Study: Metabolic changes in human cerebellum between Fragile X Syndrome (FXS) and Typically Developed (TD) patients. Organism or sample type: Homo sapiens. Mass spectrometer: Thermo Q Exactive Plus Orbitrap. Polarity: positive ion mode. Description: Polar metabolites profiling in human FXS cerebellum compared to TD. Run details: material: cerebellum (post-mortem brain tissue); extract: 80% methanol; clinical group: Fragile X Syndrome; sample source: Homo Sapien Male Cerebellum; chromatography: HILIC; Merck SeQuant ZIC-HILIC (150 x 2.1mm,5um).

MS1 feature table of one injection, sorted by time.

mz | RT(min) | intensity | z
221.928 | 9.43 | 2.8e4 | -
229.236 | 9.43 | 2.1e4 | -
418.380 | 9.43 | 1.9e4 | -
157.984 | 9.43 | 1.7e4 | -
262.151 | 9.46 | 1.1e5 | -
263.013 | 9.46 | 4.9e4 | -
180.159 | 9.46 | 3.5e4 | -
272.222 | 9.46 | 2.0e4 | -
204.134 | 9.48 | 1.3e5 | -
337.977 | 9.48 | 3.4e4 | -
122.007 | 9.48 | 3.0e4 | -
191.066 | 9.48 | 2.9e4 | -
107.049 | 9.48 | 2.8e4 | -
136.087 | 9.48 | 2.5e4 | -
132.991 | 9.48 | 2.4e4 | -
149.060 | 9.48 | 2.2e4 | -
142.098 | 9.48 | 1.9e4 | -
231.097 | 9.51 | 5.6e4 | -
124.087 | 9.51 | 4.6e4 | -
296.951 | 9.51 | 3.5e4 | -
258.911 | 9.51 | 2.6e4 | -
73.077 | 9.51 | 2.4e4 | -
289.162 | 9.51 | 2.3e4 | -
235.092 | 9.53 | 7.3e4 | -
303.177 | 9.53 | 3.2e4 | -
248.124 | 9.53 | 2.9e4 | -
126.066 | 9.53 | 2.3e4 | -
249.893 | 9.53 | 1.9e4 | -
234.145 | 9.56 | 1.4e5 | -
238.972 | 9.56 | 7.2e4 | -
279.999 | 9.56 | 4.1e4 | -
275.171 | 9.56 | 4.0e4 | -
201.964 | 9.56 | 3.7e4 | -
238.936 | 9.56 | 2.6e4 | -
156.984 | 9.56 | 2.0e4 | -
260.954 | 9.58 | 4.6e4 | -
124.087 | 9.58 | 3.9e4 | -
207.972 | 9.58 | 3.9e4 | -
240.968 | 9.58 | 2.6e4 | -
183.149 | 9.58 | 2.4e4 | -
